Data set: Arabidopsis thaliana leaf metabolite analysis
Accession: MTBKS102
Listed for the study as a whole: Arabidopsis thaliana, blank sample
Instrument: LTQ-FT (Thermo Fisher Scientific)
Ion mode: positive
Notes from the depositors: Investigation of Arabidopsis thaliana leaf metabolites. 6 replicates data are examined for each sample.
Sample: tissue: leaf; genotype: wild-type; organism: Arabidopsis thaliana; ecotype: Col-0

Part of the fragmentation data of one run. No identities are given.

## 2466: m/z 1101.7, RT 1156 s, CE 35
mz | abundance
:-: | :-:
339.3 | 0.04
391.2 | 0.03
485.3 | 0.14
486.2 | 0.10
504.3 | 0.04
607.2 | 0.11
632.3 | 0.05
647.2 | 0.21
648.3 | 0.06
665.2 | 1.00
666.4 | 0.24
745.4 | 0.05
834.4 | 0.03
891.3 | 0.05
892.3 | 0.16
1043.4 | 0.33
1044.5 | 0.09
1083.5 | 0.23
1084.5 | 0.13

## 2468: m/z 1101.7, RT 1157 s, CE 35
mz | abundance
:-: | :-:
339.1 | 0.06
485.2 | 0.13
486.3 | 0.08
504.3 | 0.05
514.3 | 0.03
536.1 | 0.03
607.4 | 0.05
608.4 | 0.03
632.3 | 0.05
647.3 | 0.18
648.4 | 0.04
665.2 | 1.00
666.3 | 0.27
745.3 | 0.04
859.4 | 0.04
891.6 | 0.08
892.4 | 0.10
893.4 | 0.04
1043.4 | 0.30
1044.5 | 0.10
1083.5 | 0.19
1084.8 | 0.09

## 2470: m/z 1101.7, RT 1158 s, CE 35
mz | abundance
:-: | :-:
339.3 | 0.05
485.2 | 0.10
486.2 | 0.10
607.3 | 0.09
632.2 | 0.04
647.3 | 0.15
648.3 | 0.08
665.3 | 1.00
666.3 | 0.26
745.4 | 0.05
874.4 | 0.03
891.4 | 0.04
892.4 | 0.12
1043.4 | 0.28
1044.5 | 0.07
1083.6 | 0.22
1084.6 | 0.10

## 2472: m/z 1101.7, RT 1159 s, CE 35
mz | abundance
:-: | :-:
339.1 | 0.05
485.3 | 0.11
486.2 | 0.09
536.4 | 0.03
607.3 | 0.06
632.4 | 0.03
647.2 | 0.22
648.2 | 0.08
665.2 | 1.00
666.4 | 0.26
834.3 | 0.07
892.3 | 0.14
988.4 | 0.04
1043.4 | 0.28
1044.5 | 0.07
1083.5 | 0.20
1084.5 | 0.10

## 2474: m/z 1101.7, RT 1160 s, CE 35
mz | abundance
:-: | :-:
339.1 | 0.04
485.2 | 0.14
486.3 | 0.08
504.2 | 0.03
514.1 | 0.03
536.2 | 0.04
607.3 | 0.05
632.3 | 0.03
647.3 | 0.18
648.3 | 0.07
665.3 | 1.00
666.3 | 0.19
834.3 | 0.03
891.5 | 0.06
892.4 | 0.12
970.5 | 0.03
1043.4 | 0.37
1044.5 | 0.08
1083.6 | 0.16
1084.7 | 0.11

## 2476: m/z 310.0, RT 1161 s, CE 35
mz | abundance
:-: | :-:
175.1 | 0.05
177.1 | 0.06
202.1 | 0.13
203.0 | 0.05
204.0 | 0.21
208.1 | 0.07
209.2 | 0.09
210.1 | 0.05
211.2 | 0.05
244.0 | 0.39
245.1 | 0.20
246.1 | 0.62
247.1 | 0.16
266.0 | 0.04
267.0 | 0.09
268.0 | 0.63
269.1 | 0.06
280.0 | 0.07
281.2 | 0.14
282.0 | 1.00
283.1 | 0.12

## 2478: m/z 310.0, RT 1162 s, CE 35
mz | abundance
:-: | :-:
175.1 | 0.04
177.0 | 0.07
180.1 | 0.04
202.1 | 0.12
203.1 | 0.05
204.1 | 0.19
208.1 | 0.06
209.1 | 0.07
210.2 | 0.06
225.0 | 0.04
244.1 | 0.35
245.0 | 0.19
246.1 | 0.59
247.1 | 0.17
266.0 | 0.03
267.1 | 0.09
268.0 | 0.61
268.9 | 0.04
280.2 | 0.06
281.2 | 0.16
282.0 | 1.00
283.1 | 0.09

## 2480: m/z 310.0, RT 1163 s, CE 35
mz | abundance
:-: | :-:
175.1 | 0.05
177.1 | 0.06
180.2 | 0.04
202.0 | 0.13
203.0 | 0.04
204.1 | 0.20
208.1 | 0.07
209.2 | 0.10
210.2 | 0.04
211.1 | 0.04
240.0 | 0.04
244.1 | 0.36
245.1 | 0.21
246.1 | 0.69
247.0 | 0.19
266.0 | 0.04
267.1 | 0.11
268.0 | 0.64
269.0 | 0.05
280.0 | 0.06
281.0 | 0.14
282.0 | 1.00
283.0 | 0.13

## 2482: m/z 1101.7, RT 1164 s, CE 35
mz | abundance
:-: | :-:
339.2 | 0.07
485.3 | 0.15
486.2 | 0.12
504.4 | 0.06
536.2 | 0.03
598.3 | 0.03
607.2 | 0.12
632.4 | 0.05
647.3 | 0.24
648.2 | 0.07
665.2 | 1.00
666.3 | 0.28
745.4 | 0.05
834.2 | 0.05
859.5 | 0.03
891.5 | 0.06
892.5 | 0.14
970.4 | 0.04
988.5 | 0.04
1043.4 | 0.36
1044.6 | 0.08
1083.6 | 0.24
1084.6 | 0.15

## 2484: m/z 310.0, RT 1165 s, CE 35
mz | abundance
:-: | :-:
175.1 | 0.05
177.1 | 0.07
202.1 | 0.14
203.0 | 0.05
204.0 | 0.20
208.2 | 0.07
209.2 | 0.09
210.2 | 0.05
211.2 | 0.06
240.0 | 0.04
244.1 | 0.41
245.2 | 0.26
246.1 | 0.65
247.2 | 0.20
266.0 | 0.05
267.0 | 0.09
267.9 | 0.59
269.0 | 0.06
280.0 | 0.06
281.1 | 0.17
282.0 | 1.00
283.0 | 0.14

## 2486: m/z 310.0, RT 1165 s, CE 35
mz | abundance
:-: | :-:
175.1 | 0.06
177.0 | 0.08
202.0 | 0.16
203.1 | 0.05
204.1 | 0.23
205.0 | 0.03
208.1 | 0.07
209.1 | 0.09
210.2 | 0.05
211.2 | 0.03
225.0 | 0.03
240.0 | 0.05
244.0 | 0.39
245.0 | 0.23
246.0 | 0.63
247.1 | 0.18
267.2 | 0.13
268.1 | 0.72
269.0 | 0.07
280.1 | 0.05
281.2 | 0.21
282.0 | 1.00
283.1 | 0.14

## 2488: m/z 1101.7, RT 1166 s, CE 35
mz | abundance
:-: | :-:
339.2 | 0.05
485.2 | 0.12
486.3 | 0.08
504.3 | 0.03
514.3 | 0.04
536.3 | 0.03
607.2 | 0.09
632.2 | 0.03
647.2 | 0.25
648.4 | 0.08
665.3 | 1.00
666.3 | 0.24
745.4 | 0.03
834.4 | 0.05
891.2 | 0.04
892.4 | 0.13
970.5 | 0.03
1043.4 | 0.29
1044.5 | 0.06
1083.6 | 0.16
1084.6 | 0.11

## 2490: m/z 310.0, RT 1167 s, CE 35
mz | abundance
:-: | :-:
175.1 | 0.04
177.0 | 0.07
180.2 | 0.04
202.1 | 0.17
203.1 | 0.04
204.1 | 0.19
208.0 | 0.06
209.1 | 0.09
210.1 | 0.04
211.1 | 0.03
225.0 | 0.03
240.1 | 0.04
244.0 | 0.42
245.0 | 0.21
246.0 | 0.66
247.1 | 0.17
266.0 | 0.04
267.2 | 0.11
268.0 | 0.58
269.0 | 0.06
279.9 | 0.10
281.2 | 0.16
282.0 | 1.00
283.0 | 0.10

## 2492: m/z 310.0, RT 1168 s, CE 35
mz | abundance
:-: | :-:
175.1 | 0.05
177.1 | 0.07
202.1 | 0.15
204.1 | 0.24
208.1 | 0.04
209.1 | 0.07
210.2 | 0.05
211.2 | 0.04
240.1 | 0.04
244.0 | 0.45
245.0 | 0.21
246.0 | 0.63
247.0 | 0.18
266.0 | 0.03
267.1 | 0.09
268.0 | 0.72
269.0 | 0.06
280.0 | 0.05
281.0 | 0.16
282.0 | 1.00
283.1 | 0.13

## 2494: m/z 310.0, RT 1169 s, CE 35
mz | abundance
:-: | :-:
175.1 | 0.05
177.1 | 0.06
180.2 | 0.03
202.0 | 0.16
203.0 | 0.04
204.0 | 0.23
208.1 | 0.06
209.1 | 0.08
210.1 | 0.04
211.2 | 0.04
225.1 | 0.03
240.0 | 0.03
244.0 | 0.40
245.1 | 0.26
246.0 | 0.65
247.1 | 0.15
266.0 | 0.03
267.3 | 0.12
267.9 | 0.58
269.0 | 0.05
280.0 | 0.08
281.0 | 0.14
282.0 | 1.00
283.1 | 0.13

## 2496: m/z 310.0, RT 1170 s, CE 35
mz | abundance
:-: | :-:
175.1 | 0.04
177.0 | 0.06
202.1 | 0.13
203.2 | 0.05
204.1 | 0.16
208.2 | 0.07
209.3 | 0.07
210.2 | 0.07
244.0 | 0.34
245.1 | 0.20
246.0 | 0.61
247.1 | 0.16
266.0 | 0.03
267.0 | 0.07
267.9 | 0.61
269.0 | 0.05
280.0 | 0.05
281.0 | 0.12
282.0 | 1.00
283.0 | 0.13

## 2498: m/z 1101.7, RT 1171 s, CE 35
mz | abundance
:-: | :-:
339.2 | 0.06
391.3 | 0.04
485.2 | 0.16
486.2 | 0.10
504.4 | 0.05
514.2 | 0.05
607.3 | 0.10
647.2 | 0.24
648.3 | 0.07
665.2 | 1.00
666.2 | 0.30
745.4 | 0.04
834.3 | 0.04
859.3 | 0.04
891.2 | 0.04
892.3 | 0.17
988.4 | 0.03
1043.4 | 0.35
1044.6 | 0.06
1083.5 | 0.27
1084.6 | 0.11

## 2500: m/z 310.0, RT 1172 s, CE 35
mz | abundance
:-: | :-:
175.0 | 0.04
177.0 | 0.09
202.1 | 0.15
203.2 | 0.06
204.0 | 0.24
208.1 | 0.07
209.2 | 0.09
210.1 | 0.07
211.1 | 0.04
216.1 | 0.03
240.0 | 0.03
244.1 | 0.47
245.0 | 0.26
246.1 | 0.79
247.1 | 0.17
265.9 | 0.05
267.0 | 0.09
267.9 | 0.74
269.0 | 0.05
280.0 | 0.06
281.2 | 0.21
282.0 | 1.00
283.1 | 0.12

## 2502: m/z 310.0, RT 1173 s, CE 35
mz | abundance
:-: | :-:
175.1 | 0.06
177.1 | 0.07
202.1 | 0.11
203.1 | 0.06
204.1 | 0.18
208.1 | 0.05
209.1 | 0.10
210.1 | 0.07
211.1 | 0.04
240.1 | 0.04
244.1 | 0.36
245.1 | 0.17
246.1 | 0.66
247.0 | 0.18
266.1 | 0.04
267.8 | 0.64
268.9 | 0.05
279.9 | 0.04
281.1 | 0.20
282.0 | 1.00
283.1 | 0.12

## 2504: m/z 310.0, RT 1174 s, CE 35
mz | abundance
:-: | :-:
175.0 | 0.05
177.1 | 0.05
202.0 | 0.13
203.0 | 0.04
204.0 | 0.21
208.1 | 0.06
209.1 | 0.10
210.1 | 0.05
240.1 | 0.03
244.0 | 0.37
245.0 | 0.22
246.0 | 0.66
247.1 | 0.16
266.2 | 0.03
267.2 | 0.08
267.9 | 0.62
269.0 | 0.06
280.0 | 0.06
281.0 | 0.14
281.9 | 1.00
283.0 | 0.12

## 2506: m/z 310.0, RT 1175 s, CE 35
mz | abundance
:-: | :-:
175.1 | 0.05
177.1 | 0.08
202.1 | 0.15
203.0 | 0.04
204.0 | 0.23
208.1 | 0.08
209.1 | 0.08
210.1 | 0.06
211.2 | 0.03
240.1 | 0.04
244.0 | 0.38
245.1 | 0.25
246.0 | 0.76
247.2 | 0.17
266.0 | 0.05
267.2 | 0.17
268.0 | 0.66
269.0 | 0.06
280.0 | 0.09
281.3 | 0.26
282.0 | 1.00
283.2 | 0.14

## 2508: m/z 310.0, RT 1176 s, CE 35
mz | abundance
:-: | :-:
175.1 | 0.04
177.1 | 0.08
180.1 | 0.04
202.0 | 0.09
203.1 | 0.05
204.0 | 0.22
208.1 | 0.06
209.1 | 0.10
210.1 | 0.05
240.0 | 0.04
244.1 | 0.33
245.1 | 0.17
246.0 | 0.62
247.1 | 0.16
267.1 | 0.09
268.0 | 0.57
269.1 | 0.07
281.1 | 0.12
282.0 | 1.00
283.2 | 0.12

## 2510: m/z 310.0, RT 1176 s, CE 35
mz | abundance
:-: | :-:
175.0 | 0.05
177.1 | 0.06
180.1 | 0.03
202.0 | 0.14
203.2 | 0.06
204.0 | 0.21
208.2 | 0.07
209.1 | 0.09
210.1 | 0.06
240.0 | 0.03
244.0 | 0.33
245.1 | 0.26
246.1 | 0.67
247.2 | 0.19
266.9 | 0.07
268.0 | 0.62
269.0 | 0.05
280.0 | 0.04
281.2 | 0.19
282.0 | 1.00
283.1 | 0.12

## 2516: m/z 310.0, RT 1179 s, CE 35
mz | abundance
:-: | :-:
175.0 | 0.04
177.1 | 0.07
202.0 | 0.11
203.2 | 0.04
204.1 | 0.17
208.1 | 0.04
209.2 | 0.08
210.3 | 0.04
211.1 | 0.03
225.1 | 0.03
240.0 | 0.04
244.0 | 0.27
245.0 | 0.21
246.0 | 0.59
247.1 | 0.16
266.9 | 0.07
267.9 | 0.62
269.0 | 0.06
281.0 | 0.14
282.0 | 1.00
283.0 | 0.11

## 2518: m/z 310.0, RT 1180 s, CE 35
mz | abundance
:-: | :-:
174.9 | 0.05
177.1 | 0.08
202.1 | 0.13
203.2 | 0.03
204.0 | 0.26
208.1 | 0.07
209.1 | 0.08
210.1 | 0.05
211.1 | 0.05
239.9 | 0.04
244.0 | 0.30
245.1 | 0.23
246.1 | 0.62
247.1 | 0.18
267.3 | 0.13
268.1 | 0.58
269.0 | 0.06
280.0 | 0.05
281.1 | 0.11
282.0 | 1.00
283.1 | 0.13

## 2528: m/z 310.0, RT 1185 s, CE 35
mz | abundance
:-: | :-:
175.1 | 0.04
177.1 | 0.06
180.0 | 0.04
202.0 | 0.12
203.1 | 0.05
204.1 | 0.22
208.1 | 0.06
209.1 | 0.10
210.2 | 0.05
211.1 | 0.03
240.0 | 0.03
244.0 | 0.37
245.1 | 0.23
246.0 | 0.56
247.1 | 0.16
266.1 | 0.05
267.1 | 0.08
267.9 | 0.62
269.0 | 0.06
280.0 | 0.07
281.0 | 0.12
282.0 | 1.00
283.0 | 0.12

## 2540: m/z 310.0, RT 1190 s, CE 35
mz | abundance
:-: | :-:
175.1 | 0.04
177.1 | 0.07
202.1 | 0.13
203.0 | 0.04
204.0 | 0.23
208.1 | 0.06
209.1 | 0.08
210.1 | 0.06
211.2 | 0.04
225.1 | 0.04
240.0 | 0.03
244.0 | 0.38
245.0 | 0.21
246.0 | 0.70
247.1 | 0.15
266.0 | 0.03
267.0 | 0.06
268.0 | 0.67
269.1 | 0.06
280.0 | 0.08
281.2 | 0.17
282.0 | 1.00
283.0 | 0.11

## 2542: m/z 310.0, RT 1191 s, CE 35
mz | abundance
:-: | :-:
174.9 | 0.07
177.0 | 0.06
202.1 | 0.14
203.2 | 0.06
203.9 | 0.19
208.2 | 0.07
209.1 | 0.09
210.2 | 0.06
239.9 | 0.05
244.0 | 0.39
245.2 | 0.25
246.1 | 0.65
247.1 | 0.16
266.0 | 0.03
266.9 | 0.08
267.9 | 0.65
269.0 | 0.04
279.9 | 0.05
281.1 | 0.18
282.0 | 1.00
283.2 | 0.11

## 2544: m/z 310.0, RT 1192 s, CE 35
mz | abundance
:-: | :-:
175.1 | 0.06
177.0 | 0.08
202.0 | 0.12
203.1 | 0.04
204.1 | 0.22
208.1 | 0.05
209.2 | 0.08
210.2 | 0.05
211.2 | 0.05
244.0 | 0.39
245.1 | 0.23
246.0 | 0.60
247.0 | 0.20
266.0 | 0.05
267.0 | 0.07
268.0 | 0.59
269.0 | 0.06
280.1 | 0.06
281.0 | 0.10
282.0 | 1.00
283.0 | 0.10

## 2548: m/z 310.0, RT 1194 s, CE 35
mz | abundance
:-: | :-:
175.0 | 0.05
177.1 | 0.06
202.1 | 0.14
203.1 | 0.05
204.1 | 0.26
208.2 | 0.07
209.2 | 0.08
210.1 | 0.06
211.2 | 0.03
240.1 | 0.03
244.0 | 0.42
245.0 | 0.23
246.0 | 0.58
247.1 | 0.18
265.9 | 0.04
267.2 | 0.12
268.0 | 0.63
269.0 | 0.08
280.0 | 0.06
281.2 | 0.19
282.0 | 1.00
283.0 | 0.12

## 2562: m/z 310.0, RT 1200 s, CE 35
mz | abundance
:-: | :-:
175.0 | 0.05
177.0 | 0.05
202.0 | 0.12
202.9 | 0.03
204.0 | 0.18
208.2 | 0.05
209.1 | 0.08
210.1 | 0.05
211.0 | 0.04
240.1 | 0.05
244.0 | 0.32
245.0 | 0.17
246.0 | 0.65
247.1 | 0.17
267.1 | 0.10
268.0 | 0.61
269.0 | 0.05
280.2 | 0.04
281.1 | 0.12
282.0 | 1.00
283.1 | 0.11

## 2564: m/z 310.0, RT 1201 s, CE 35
mz | abundance
:-: | :-:
175.1 | 0.06
177.1 | 0.07
202.0 | 0.16
203.0 | 0.04
204.0 | 0.20
208.2 | 0.08
209.1 | 0.10
210.2 | 0.04
244.0 | 0.41
245.1 | 0.20
246.0 | 0.63
247.1 | 0.18
266.0 | 0.06
267.0 | 0.07
267.9 | 0.65
269.0 | 0.05
280.0 | 0.11
281.1 | 0.14
282.0 | 1.00
283.1 | 0.10

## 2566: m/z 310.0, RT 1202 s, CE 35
mz | abundance
:-: | :-:
175.1 | 0.04
177.1 | 0.07
202.0 | 0.12
203.0 | 0.04
204.1 | 0.25
208.1 | 0.07
209.1 | 0.09
210.1 | 0.04
211.0 | 0.04
240.0 | 0.03
244.1 | 0.38
245.0 | 0.21
246.1 | 0.64
247.1 | 0.17
266.1 | 0.05
267.1 | 0.08
267.9 | 0.66
269.0 | 0.04
280.0 | 0.06
281.3 | 0.21
282.0 | 1.00
283.1 | 0.13

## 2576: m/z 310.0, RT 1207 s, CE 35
mz | abundance
:-: | :-:
175.2 | 0.05
177.0 | 0.06
202.1 | 0.13
203.0 | 0.04
204.1 | 0.20
208.0 | 0.07
209.1 | 0.07
210.1 | 0.06
211.2 | 0.03
244.0 | 0.34
245.0 | 0.21
246.0 | 0.62
247.1 | 0.15
266.1 | 0.06
267.0 | 0.07
267.9 | 0.56
269.0 | 0.06
280.1 | 0.05
281.0 | 0.12
282.0 | 1.00
283.1 | 0.14

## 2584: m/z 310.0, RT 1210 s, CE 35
mz | abundance
:-: | :-:
175.1 | 0.05
177.1 | 0.08
180.1 | 0.03
202.0 | 0.12
203.0 | 0.03
204.0 | 0.23
208.2 | 0.08
209.2 | 0.10
210.1 | 0.06
211.2 | 0.03
244.0 | 0.41
245.1 | 0.25
246.0 | 0.57
247.1 | 0.18
265.9 | 0.04
267.0 | 0.08
267.9 | 0.55
269.0 | 0.06
280.0 | 0.08
281.1 | 0.18
282.0 | 1.00
283.0 | 0.09

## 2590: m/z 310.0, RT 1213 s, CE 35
mz | abundance
:-: | :-:
175.1 | 0.05
177.2 | 0.07
202.1 | 0.15
203.0 | 0.05
204.1 | 0.25
208.2 | 0.05
209.2 | 0.10
210.1 | 0.05
211.2 | 0.05
240.1 | 0.05
244.0 | 0.39
245.1 | 0.24
246.0 | 0.67
247.1 | 0.19
266.0 | 0.04
267.0 | 0.07
267.9 | 0.60
269.0 | 0.07
280.1 | 0.07
281.2 | 0.18
282.0 | 1.00
283.0 | 0.12

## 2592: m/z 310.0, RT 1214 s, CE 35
mz | abundance
:-: | :-:
175.0 | 0.04
177.1 | 0.07
180.2 | 0.03
202.0 | 0.15
203.1 | 0.05
204.0 | 0.22
208.0 | 0.08
209.1 | 0.11
210.1 | 0.06
211.1 | 0.03
240.0 | 0.05
244.1 | 0.41
245.1 | 0.22
246.1 | 0.67
247.1 | 0.15
266.0 | 0.04
267.1 | 0.11
268.0 | 0.64
269.0 | 0.06
280.1 | 0.10
281.3 | 0.22
282.0 | 1.00
283.2 | 0.14

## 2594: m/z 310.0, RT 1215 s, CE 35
mz | abundance
:-: | :-:
175.1 | 0.05
177.1 | 0.07
202.0 | 0.18
203.0 | 0.05
204.0 | 0.21
208.1 | 0.08
209.1 | 0.09
210.1 | 0.05
211.1 | 0.04
240.1 | 0.04
244.1 | 0.43
245.2 | 0.22
246.1 | 0.63
247.1 | 0.17
266.0 | 0.06
267.2 | 0.09
267.9 | 0.60
269.0 | 0.06
280.0 | 0.12
281.0 | 0.15
282.0 | 1.00
283.1 | 0.10

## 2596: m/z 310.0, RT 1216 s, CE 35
mz | abundance
:-: | :-:
175.1 | 0.05
177.1 | 0.05
202.1 | 0.11
203.0 | 0.03
204.1 | 0.20
208.1 | 0.07
209.1 | 0.08
210.2 | 0.04
211.1 | 0.05
240.0 | 0.03
244.0 | 0.27
245.1 | 0.17
246.0 | 0.54
247.1 | 0.15
267.1 | 0.09
268.0 | 0.55
269.1 | 0.05
281.1 | 0.11
282.0 | 1.00
283.1 | 0.11

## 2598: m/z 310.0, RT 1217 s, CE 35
mz | abundance
:-: | :-:
175.1 | 0.05
177.2 | 0.08
180.0 | 0.04
202.1 | 0.13
203.2 | 0.05
204.1 | 0.19
208.1 | 0.04
209.1 | 0.10
210.1 | 0.06
211.1 | 0.05
240.0 | 0.03
244.0 | 0.36
245.1 | 0.23
246.0 | 0.64
247.1 | 0.16
266.0 | 0.04
267.2 | 0.10
268.0 | 0.56
269.1 | 0.06
280.1 | 0.04
281.0 | 0.15
282.0 | 1.00
283.0 | 0.12

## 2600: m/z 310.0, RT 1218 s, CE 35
mz | abundance
:-: | :-:
175.0 | 0.04
176.9 | 0.11
180.2 | 0.04
202.0 | 0.13
203.2 | 0.05
204.0 | 0.24
208.1 | 0.06
209.2 | 0.09
210.1 | 0.08
211.1 | 0.04
240.0 | 0.03
244.0 | 0.39
245.1 | 0.23
246.0 | 0.67
247.1 | 0.16
266.0 | 0.04
267.1 | 0.10
268.0 | 0.66
268.9 | 0.06
281.2 | 0.18
282.0 | 1.00
283.1 | 0.11

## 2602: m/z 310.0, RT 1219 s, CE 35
mz | abundance
:-: | :-:
175.1 | 0.05
177.1 | 0.09
180.3 | 0.03
202.1 | 0.13
203.1 | 0.03
204.0 | 0.26
208.1 | 0.06
209.2 | 0.10
210.0 | 0.04
211.1 | 0.05
224.8 | 0.04
239.9 | 0.04
244.1 | 0.37
245.0 | 0.26
246.1 | 0.76
247.2 | 0.19
267.1 | 0.10
267.9 | 0.63
269.0 | 0.06
280.0 | 0.03
281.2 | 0.27
282.1 | 1.00
283.1 | 0.09

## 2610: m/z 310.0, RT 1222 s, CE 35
mz | abundance
:-: | :-:
175.1 | 0.04
177.2 | 0.06
202.0 | 0.10
203.0 | 0.03
204.0 | 0.21
208.2 | 0.06
209.2 | 0.09
210.2 | 0.05
240.1 | 0.06
244.0 | 0.36
245.1 | 0.18
246.0 | 0.63
247.1 | 0.18
267.0 | 0.08
267.9 | 0.65
269.0 | 0.05
280.0 | 0.05
281.0 | 0.12
282.0 | 1.00
283.1 | 0.12

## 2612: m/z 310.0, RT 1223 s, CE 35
mz | abundance
:-: | :-:
175.1 | 0.05
177.1 | 0.07
180.1 | 0.03
202.0 | 0.15
203.1 | 0.05
204.1 | 0.23
208.0 | 0.08
209.1 | 0.12
210.1 | 0.05
240.1 | 0.04
244.0 | 0.38
245.0 | 0.23
246.0 | 0.66
247.2 | 0.16
265.9 | 0.05
267.0 | 0.08
267.9 | 0.63
269.0 | 0.06
280.0 | 0.11
281.0 | 0.15
282.0 | 1.00
283.1 | 0.10

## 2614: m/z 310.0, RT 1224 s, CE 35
mz | abundance
:-: | :-:
175.2 | 0.04
177.1 | 0.08
180.1 | 0.04
202.0 | 0.14
203.1 | 0.04
204.0 | 0.21
208.1 | 0.09
209.2 | 0.09
210.1 | 0.05
211.2 | 0.05
240.1 | 0.06
244.1 | 0.39
245.1 | 0.21
246.0 | 0.71
247.1 | 0.16
267.2 | 0.10
268.0 | 0.63
269.1 | 0.04
280.1 | 0.07
281.1 | 0.17
282.0 | 1.00
283.1 | 0.13

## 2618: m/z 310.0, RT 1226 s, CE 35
mz | abundance
:-: | :-:
175.1 | 0.05
177.1 | 0.08
202.0 | 0.11
203.0 | 0.05
204.1 | 0.23
208.1 | 0.06
209.1 | 0.08
210.2 | 0.05
244.0 | 0.29
245.0 | 0.21
246.0 | 0.65
247.1 | 0.14
266.0 | 0.04
267.1 | 0.10
268.0 | 0.56
268.9 | 0.05
281.0 | 0.11
281.9 | 1.00
283.0 | 0.13

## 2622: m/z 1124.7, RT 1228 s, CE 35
mz | abundance
:-: | :-:
994.5 | 0.07
995.7 | 0.04
1065.6 | 1.00
1066.6 | 0.67
1067.6 | 0.18
1095.6 | 0.04
1105.6 | 0.26
1106.7 | 0.18
1107.7 | 0.06

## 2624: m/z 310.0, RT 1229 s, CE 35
mz | abundance
:-: | :-:
175.0 | 0.05
177.1 | 0.08
180.1 | 0.03
202.1 | 0.11
203.1 | 0.06
204.1 | 0.20
208.1 | 0.05
209.1 | 0.10
210.2 | 0.06
211.2 | 0.04
240.1 | 0.03
244.0 | 0.39
245.1 | 0.22
246.1 | 0.66
247.1 | 0.15
266.0 | 0.04
267.1 | 0.08
268.0 | 0.64
269.0 | 0.04
280.1 | 0.05
281.2 | 0.15
282.0 | 1.00
283.2 | 0.12

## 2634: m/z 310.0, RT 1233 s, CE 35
mz | abundance
:-: | :-:
175.0 | 0.06
177.1 | 0.09
202.0 | 0.15
203.1 | 0.05
204.1 | 0.18
208.1 | 0.05
209.1 | 0.09
210.1 | 0.06
211.2 | 0.04
240.0 | 0.04
244.1 | 0.31
245.1 | 0.19
246.1 | 0.66
247.1 | 0.16
267.1 | 0.12
267.9 | 0.51
269.0 | 0.06
281.1 | 0.14
282.0 | 1.00
283.0 | 0.11

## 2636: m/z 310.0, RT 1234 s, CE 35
mz | abundance
:-: | :-:
175.1 | 0.04
177.1 | 0.06
202.0 | 0.13
203.1 | 0.03
204.1 | 0.23
208.1 | 0.06
209.1 | 0.09
210.1 | 0.05
211.2 | 0.03
240.1 | 0.03
244.1 | 0.37
245.0 | 0.19
246.0 | 0.59
247.0 | 0.18
265.9 | 0.03
267.0 | 0.08
268.0 | 0.56
268.9 | 0.05
280.1 | 0.11
281.2 | 0.19
282.0 | 1.00
283.1 | 0.09

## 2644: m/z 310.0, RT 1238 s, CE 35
mz | abundance
:-: | :-:
175.1 | 0.05
177.1 | 0.05
202.0 | 0.17
203.2 | 0.05
204.0 | 0.22
208.1 | 0.07
209.1 | 0.09
210.1 | 0.05
211.1 | 0.05
244.0 | 0.39
245.1 | 0.25
246.2 | 0.70
247.1 | 0.17
266.0 | 0.06
266.9 | 0.07
267.9 | 0.70
268.9 | 0.05
279.9 | 0.09
281.2 | 0.22
282.0 | 1.00
283.0 | 0.09
